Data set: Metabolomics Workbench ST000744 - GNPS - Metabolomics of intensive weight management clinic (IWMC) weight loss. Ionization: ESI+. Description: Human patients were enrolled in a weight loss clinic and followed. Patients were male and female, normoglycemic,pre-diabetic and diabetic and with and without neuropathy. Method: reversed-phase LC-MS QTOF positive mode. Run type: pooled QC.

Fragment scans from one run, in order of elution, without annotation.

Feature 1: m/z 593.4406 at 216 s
- dominant, over 33%: 593.4376
- intermediate, 8 to 33%: 584.9259
- minor, up to 8%: 89.0592	133.0860	177.1107	341.3360	353.2184	576.4658	585.4274	591.5421

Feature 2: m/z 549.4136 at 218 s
- dominant, over 33%: 549.4142
- intermediate, 8 to 33%: 540.9030
- minor, up to 8%: 89.0604	133.0856	177.1121	317.1010	489.2522	532.2737	532.4443	541.4048

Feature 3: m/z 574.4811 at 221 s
- dominant, over 33%: 149.0225	205.0852	279.1585	557.4547	574.4728
- intermediate, 8 to 33%: 277.2160	279.2316	539.4440
- minor, up to 8%: 473.3589

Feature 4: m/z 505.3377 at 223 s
- dominant, over 33%: 496.8763	505.3388
- intermediate, 8 to 33%: 59.0636	89.0613	177.1144	221.1365	362.2244	447.4027	488.3709
- minor, up to 8%: 133.0897

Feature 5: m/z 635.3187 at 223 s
- dominant, over 33%: 635.3242
- intermediate, 8 to 33%: 523.2000	579.2657
- minor, up to 8%: 163.1113	219.1748	271.2053	279.1160	335.1732	361.0970	467.1407

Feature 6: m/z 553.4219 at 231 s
- dominant, over 33%: 553.4207
- intermediate, 8 to 33%: 517.4626
- minor, up to 8%: 59.0627	321.0946	433.3256	477.2296	489.4813	493.2325	499.4617	535.4697

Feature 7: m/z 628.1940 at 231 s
- dominant, over 33%: 355.0699	371.1009	628.1937
- intermediate, 8 to 33%: 223.0630	266.9990	281.0514	297.0818	341.0177	429.0873	445.1191

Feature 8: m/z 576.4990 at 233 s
- dominant, over 33%: 279.2302	559.4696	576.4937
- intermediate, 8 to 33%: 541.4595
- minor, up to 8%: 523.4514

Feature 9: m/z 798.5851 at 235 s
- dominant, over 33%: 391.2832
- intermediate, 8 to 33%: 149.0222	279.1594
- minor, up to 8%: 167.0334	780.5534

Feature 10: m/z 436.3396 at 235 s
- dominant, over 33%: 436.3424
- intermediate, 8 to 33%: 149.0207	377.1287	391.2741	401.3095	418.3738
- minor, up to 8%: 167.0339	261.0354	419.3560	419.3802

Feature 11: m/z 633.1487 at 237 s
- dominant, over 33%: 633.1484
- intermediate, 8 to 33%: 184.0724
- minor, up to 8%: 358.0650	374.1037	375.1097	448.1175	450.1121	571.1566	573.4273	616.1767

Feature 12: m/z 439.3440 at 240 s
- dominant, over 33%: 439.3400
- intermediate, 8 to 33%: 351.3233	398.3027	421.3727
- minor, up to 8%: 88.1147	261.0454	301.1342	333.3215	377.3516	381.1557

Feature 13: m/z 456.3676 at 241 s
- dominant, over 33%: 351.3203	439.3391	456.3638
- intermediate, 8 to 33%: 333.3154	361.3116	379.3315	415.2709
- minor, up to 8%: 315.2993	395.3412	414.2741

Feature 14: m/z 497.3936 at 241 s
- dominant, over 33%: 497.3957
- intermediate, 8 to 33%: 59.0639	377.1216	415.2711
- minor, up to 8%: 261.0363	377.1515	420.3766	437.3034	479.3415

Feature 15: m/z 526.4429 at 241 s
- dominant, over 33%: 88.1136	526.4442
- intermediate, 8 to 33%: 491.4498	509.4110
- minor, up to 8%: 102.1276	413.2578	473.4169	473.4297	491.4015	509.4619

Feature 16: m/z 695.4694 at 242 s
- dominant, over 33%: 219.1752	580.5370	695.4721
- intermediate, 8 to 33%: 678.4451
- minor, up to 8%: 242.1088	635.1953	635.3877

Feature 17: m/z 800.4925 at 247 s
- dominant, over 33%: 800.4974
- intermediate, 8 to 33%: 391.2844	392.2853	393.2932
- minor, up to 8%: 59.0630	149.0228	184.0719	279.1598	280.1599	782.5488

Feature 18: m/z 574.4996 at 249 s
- dominant, over 33%: 149.0219	205.0862	279.1571	437.4342	557.4695	574.4923
- intermediate, 8 to 33%: 419.4242	465.4308	521.4470	539.4577

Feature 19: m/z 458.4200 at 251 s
- dominant, over 33%: 88.1135	458.4135
- intermediate, 8 to 33%: 423.3741	441.3286	441.3586	441.3886
- minor, up to 8%: 165.1602	282.2529	315.1698	423.3110

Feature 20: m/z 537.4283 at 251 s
- dominant, over 33%: 537.4206
- intermediate, 8 to 33%: 59.0638	477.2007	477.3157
- minor, up to 8%: 266.0207	282.0578

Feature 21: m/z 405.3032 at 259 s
- dominant, over 33%: 149.0213	405.3012
- intermediate, 8 to 33%: 71.0860	275.1645
- minor, up to 8%: 57.0712	127.1460	261.1531	293.1816	301.1402	345.0889

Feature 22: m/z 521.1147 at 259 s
- dominant, over 33%: 207.0308	223.0639	281.0491	297.0789
- intermediate, 8 to 33%: 59.0619	299.0608	503.1050	503.3076	504.3309	521.1152

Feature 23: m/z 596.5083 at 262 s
- dominant, over 33%: 561.4866	579.4890	596.5093
- intermediate, 8 to 33%: 543.4783
- minor, up to 8%: 133.0855	487.4025	515.4619	515.4930	525.4777	579.3958

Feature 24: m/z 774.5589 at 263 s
- dominant, over 33%: 756.5532	774.5601
- intermediate, 8 to 33%: 184.0730

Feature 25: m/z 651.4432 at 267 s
- dominant, over 33%: 184.0742	198.0867	219.1737	416.2582
- intermediate, 8 to 33%: 130.0249	185.0720	203.1467	220.0891	261.1126	634.4258

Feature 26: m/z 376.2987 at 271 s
- dominant, over 33%: 376.2971
- intermediate, 8 to 33%: 267.2619	341.3016	359.3311
- minor, up to 8%: 97.0790	162.9478	261.0454	316.0042	341.3310	356.2289

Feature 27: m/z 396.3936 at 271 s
- dominant, over 33%: 59.0630	396.3955
- intermediate, 8 to 33%: 338.3419

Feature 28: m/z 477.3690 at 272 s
- dominant, over 33%: 335.1777	361.0964	417.1594
- intermediate, 8 to 33%: 215.1439	223.0515	271.2059	279.1140	305.0333
- minor, up to 8%: 243.1746

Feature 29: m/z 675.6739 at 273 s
- dominant, over 33%: 184.0730	185.0750	338.3440	675.6777
- intermediate, 8 to 33%: 186.0769
- minor, up to 8%: 321.3152	397.2836

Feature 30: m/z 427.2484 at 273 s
- dominant, over 33%: 427.2500
- intermediate, 8 to 33%: 164.9850	179.0003	247.0634
- minor, up to 8%: 192.9843	195.0003	261.0805	329.1362	410.3878	410.4100
